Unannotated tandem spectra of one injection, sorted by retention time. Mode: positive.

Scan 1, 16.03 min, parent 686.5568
mz_array: [73.046, 86.096, 89.058, 180.179, 193.197, 200.953, 215.179, 221.086, 226.950, 251.175, 254.008, 267.999, 271.106, 317.206, 318.209, 346.885, 369.354, 372.900, 414.869, 414.912, 430.088, 431.086, 611.012, 618.684, 619.243, 621.130, 634.996, 686.554]
intensity_array: [7, 21, 36, 7, 7, 21, 19, 17, 6, 31, 10, 9, 7, 77, 106, 8, 8, 11, 9, 21, 35, 24, 42, 7, 23, 18, 6, 999]

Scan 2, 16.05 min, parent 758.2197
mz_array: [62.059, 87.102, 104.105, 147.065, 184.073, 186.074, 221.082, 281.051, 340.929, 341.018, 355.070, 356.064, 369.120, 415.031, 415.861, 418.864, 429.087, 445.111, 485.846, 503.108, 504.107, 561.321, 644.861, 712.440, 758.220]
intensity_array: [39, 20, 60, 76, 999, 21, 34, 370, 22, 78, 104, 22, 49, 32, 20, 24, 148, 33, 31, 339, 39, 28, 36, 24, 376]

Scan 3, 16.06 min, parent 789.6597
mz_array: [184.073, 185.076, 186.078]
intensity_array: [999, 290, 102]

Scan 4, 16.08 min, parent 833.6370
mz_array: [86.092, 226.948, 244.210, 341.087, 409.291, 504.102, 545.158, 574.928, 597.775, 597.832, 604.528, 615.799, 650.588, 654.698, 719.446, 720.669, 751.551, 751.579, 774.505, 774.567, 775.536, 775.591, 781.279, 787.002, 801.598, 809.635, 810.135, 810.164, 810.664, 811.551, 815.617, 819.273, 820.625, 821.663, 825.699, 833.642]
intensity_array: [13, 129, 55, 26, 14, 23, 89, 178, 97, 10, 82, 86, 153, 38, 39, 51, 74, 57, 70, 391, 92, 64, 25, 41, 64, 72, 66, 63, 74, 30, 34, 18, 12, 15, 27, 999]

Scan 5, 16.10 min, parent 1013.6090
mz_array: [104.107, 325.004, 437.163, 750.577, 753.814, 809.647, 810.651, 863.612, 864.516, 871.643, 877.638, 878.568, 878.633, 886.032, 905.570, 922.557, 945.617, 946.753, 964.947, 968.081, 968.439, 982.512, 982.572, 995.519, 996.514, 1013.598]
intensity_array: [65, 41, 33, 44, 39, 999, 141, 41, 21, 20, 531, 24, 85, 29, 68, 30, 53, 23, 36, 37, 34, 44, 34, 29, 30, 85]

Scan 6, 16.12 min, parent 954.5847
mz_array: [237.079, 238.079, 247.022, 358.009, 387.777, 404.922, 558.236, 624.372, 670.285, 670.341, 684.348, 799.562, 809.652, 810.639, 825.610, 835.676, 836.579, 836.611, 836.673, 854.629, 868.138, 873.675, 878.483, 886.622, 892.547, 898.061, 899.570, 908.597, 908.972, 909.591, 910.575, 922.255, 929.541, 936.596, 939.143, 954.579]
intensity_array: [73, 60, 56, 48, 71, 49, 74, 45, 37, 539, 48, 48, 143, 137, 68, 67, 76, 44, 58, 74, 58, 63, 37, 69, 80, 39, 39, 999, 49, 200, 92, 42, 67, 57, 43, 686]

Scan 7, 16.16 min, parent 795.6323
mz_array: [159.964, 184.073, 226.949, 264.267, 336.926, 467.215, 493.416, 515.400, 521.458, 522.443, 550.481, 591.532, 591.564, 659.914, 671.066, 703.807, 721.470, 727.472, 735.532, 736.545, 736.572, 737.127, 737.555, 751.576, 760.508, 761.798, 762.318, 775.493, 780.493, 780.547, 781.565, 781.625, 782.575, 782.801, 783.572, 795.642]
intensity_array: [105, 241, 82, 44, 130, 56, 30, 22, 42, 31, 41, 51, 50, 35, 16, 95, 221, 23, 49, 54, 49, 20, 82, 63, 51, 103, 102, 20, 92, 233, 136, 109, 87, 27, 33, 999]

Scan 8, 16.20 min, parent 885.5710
mz_array: [283.019, 344.096, 417.708, 420.044, 525.846, 571.319, 576.340, 607.291, 626.510, 647.348, 661.444, 751.574, 755.546, 766.085, 777.598, 787.663, 809.647, 810.594, 811.624, 835.659, 836.669, 837.958, 851.125, 851.631, 852.122, 852.634, 853.662, 857.633, 862.137, 862.628, 863.078, 863.125, 863.367, 867.570, 868.596, 868.685]
intensity_array: [999, 428, 480, 459, 308, 179, 141, 144, 165, 174, 144, 130, 135, 295, 261, 147, 412, 313, 166, 440, 641, 136, 477, 846, 216, 523, 128, 244, 297, 996, 344, 296, 208, 178, 146, 126]

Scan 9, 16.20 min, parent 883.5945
mz_array: [104.105, 170.107, 247.205, 278.991, 286.986, 301.204, 322.033, 426.321, 536.327, 573.339, 574.745, 598.367, 604.304, 624.492, 627.390, 644.347, 809.640, 810.069, 810.654, 811.651, 815.020, 835.655, 836.661, 837.113, 837.621, 838.684, 845.051, 849.121, 849.630, 850.111, 850.145, 860.120, 860.618, 861.122, 867.585, 883.590]
intensity_array: [58, 48, 23, 106, 67, 28, 49, 21, 67, 53, 27, 32, 19, 25, 24, 17, 20, 38, 32, 31, 31, 81, 36, 58, 23, 24, 21, 33, 92, 21, 30, 131, 122, 110, 18, 999]

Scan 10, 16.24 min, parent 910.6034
mz_array: [252.000, 283.016, 284.017, 321.014, 342.182, 378.923, 443.243, 455.173, 485.228, 559.249, 560.251, 566.288, 571.285, 589.212, 625.369, 626.373, 649.506, 650.528, 671.374, 672.391, 776.576, 809.643, 821.638, 835.658, 836.660, 837.683, 843.169, 851.596, 864.114, 864.600, 872.625, 879.595, 887.099, 892.585, 895.096, 910.602]
intensity_array: [63, 137, 42, 21, 23, 18, 26, 24, 22, 33, 24, 41, 18, 28, 37, 21, 34, 35, 66, 70, 47, 19, 22, 207, 131, 31, 22, 24, 36, 68, 18, 27, 31, 19, 27, 999]

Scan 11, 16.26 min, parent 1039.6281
mz_array: [86.096, 364.011, 389.940, 570.146, 641.361, 652.613, 668.529, 692.242, 809.572, 816.563, 834.632, 835.529, 835.665, 836.659, 837.673, 844.441, 895.601, 897.663, 898.611, 903.476, 903.648, 904.658, 926.092, 931.582, 959.048, 971.637, 972.630, 980.539, 991.600, 993.556, 1005.976, 1008.507, 1010.596, 1021.818, 1030.535, 1039.619]
intensity_array: [50, 65, 32, 42, 31, 30, 37, 56, 68, 66, 71, 38, 999, 244, 32, 30, 35, 33, 90, 52, 814, 85, 70, 50, 30, 63, 40, 55, 34, 68, 48, 38, 38, 33, 48, 193]

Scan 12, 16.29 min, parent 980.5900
mz_array: [60.079, 283.995, 286.959, 288.978, 507.828, 601.536, 627.550, 628.359, 641.523, 678.483, 680.277, 696.354, 697.347, 697.485, 751.588, 776.579, 795.086, 810.640, 822.633, 836.677, 845.175, 866.607, 873.643, 877.604, 912.589, 917.347, 918.580, 934.597, 935.065, 935.596, 937.609, 938.777, 957.483, 962.567, 970.926, 980.587]
intensity_array: [181, 96, 143, 76, 207, 95, 67, 95, 86, 95, 74, 668, 83, 77, 147, 67, 79, 90, 163, 153, 183, 180, 153, 72, 311, 200, 111, 567, 59, 273, 169, 341, 176, 127, 308, 999]

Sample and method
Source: Homo sapiens
MS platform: 6545 Q-TOF LC/MS
Dose: 5 uL injection
Method: reversed-phase LC
Data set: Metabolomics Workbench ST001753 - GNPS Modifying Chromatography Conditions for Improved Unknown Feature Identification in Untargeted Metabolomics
